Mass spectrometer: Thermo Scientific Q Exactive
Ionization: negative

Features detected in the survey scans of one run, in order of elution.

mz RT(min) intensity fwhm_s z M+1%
415.139 2.89 1.1e5 5 - -
167.037 2.90 2.9e5 4 - -
151.040 2.90 2.3e5 10 - -
514.667 2.90 2.1e5 3 - -
182.046 2.90 1.2e5 14 - -
307.264 2.90 1.2e5 11 - -
149.009 2.90 4.8e5 5 - -
405.286 2.90 3.1e5 5 - -
142.917 2.90 2.7e5 7 - -
185.118 2.90 2.1e5 7 - -
574.268 2.90 2.0e5 4 - -
157.087 2.90 1.5e5 21 - -
411.239 2.90 1.2e5 7 - -
353.233 2.90 1.2e5 12 - -
213.113 2.90 1.1e5 5 - -
272.127 2.90 1.1e5 6 - -
171.102 2.91 5.1e5 11 1 14
513.910 2.91 3.3e5 4 1 30
140.919 2.91 2.5e5 6 - -
514.647 2.91 2.1e5 6 - -
157.050 2.91 1.6e5 17 - -
297.170 2.91 1.5e5 11 - -
243.171 2.91 1.4e5 5 - -
395.244 2.91 1.4e5 3 - -
462.195 2.91 1.2e5 5 - -
408.964 2.91 1.1e5 4 - -
431.337 2.91 1.1e5 5 - -
491.358 2.91 6.7e5 4 1 30
135.045 2.91 3.7e5 9 - -
211.097 2.91 1.6e5 7 - -
333.207 2.91 1.4e5 5 - -
271.119 2.91 1.2e5 8 - -
410.962 2.91 1.2e5 4 - -
83.014 2.91 1.1e5 9 - -
183.102 2.92 1.2e5 13 - -
209.045 2.92 3.8e5 4 - -
112.985 2.92 1.2e5 7 - -
163.040 2.92 1.1e5 9 - -
241.039 2.93 5.2e5 4 - -
127.076 2.93 1.5e5 14 - -
160.040 2.93 1.4e5 9 - -
260.104 2.93 2.9e5 6 - -
271.625 2.93 2.9e5 7 - -
479.373 2.94 4.7e5 4 1 39
885.548 2.94 2.9e5 4 1 58
409.272 2.94 1.3e5 4 - -
365.015 2.95 2.0e5 3 - -
857.517 2.95 1.8e5 3 - -
513.904 2.95 1.7e5 2 - -
434.200 2.95 1.6e5 5 - -
421.155 2.95 1.4e5 4 - -
883.532 2.95 1.3e5 4 - -
467.314 2.95 1.2e5 3 - -
427.031 2.95 1.1e5 3 - -
436.216 2.95 3.2e5 5 1 26
408.185 2.96 4.3e5 3 1 18
762.507 2.96 1.9e5 3 1 47
504.242 2.96 1.6e5 6 - -
412.216 2.96 5.8e5 4 1 27
206.082 2.96 3.3e5 7 - -
166.062 2.96 2.7e5 6 - -
194.057 2.96 2.4e5 4 - -
277.015 2.96 2.0e5 3 - -
461.181 2.96 1.3e5 5 - -
439.283 2.97 7.6e5 3 1 25
353.013 2.97 4.0e5 4 1 25
400.180 2.97 1.8e5 5 - -
337.215 2.97 1.6e5 3 - -
228.044 2.97 1.2e5 8 - -
301.023 2.97 1.1e5 3 - -
299.026 2.98 8.2e5 5 - -
101.061 2.98 4.1e5 69 - -
384.185 2.98 1.8e5 5 - -
300.025 2.98 1.3e5 6 - -
160.043 2.98 3.0e5 7 - -
99.045 2.98 1.4e5 14 - -
331.644 2.98 1.3e5 3 - -
199.097 2.98 1.3e5 14 - -
245.139 2.98 1.2e5 7 - -
367.213 2.99 1.9e5 6 - -
231.123 2.99 1.4e5 5 - -
428.211 2.99 1.2e5 5 - -
242.176 2.99 6.2e5 4 1 14
295.155 2.99 1.2e5 7 - -
285.207 3.00 3.9e5 4 - -
257.176 3.00 3.4e5 4 - -
933.532 3.00 1.8e5 6 1 59
245.093 3.00 1.5e5 7 - -
299.186 3.00 1.4e5 6 - -
319.027 3.00 1.4e5 14 - -
342.134 3.00 1.3e5 2 - -
489.238 3.00 1.3e5 4 - -
399.679 3.00 1.3e5 3 - -
429.165 3.00 1.1e5 6 - -
506.324 3.00 1.1e5 6 - -
697.356 3.00 1.1e5 5 - -
632.300 3.00 4.2e5 6 1 39
331.142 3.00 3.7e5 4 - -
663.291 3.00 1.7e5 6 - -
433.235 3.00 1.6e5 6 - -
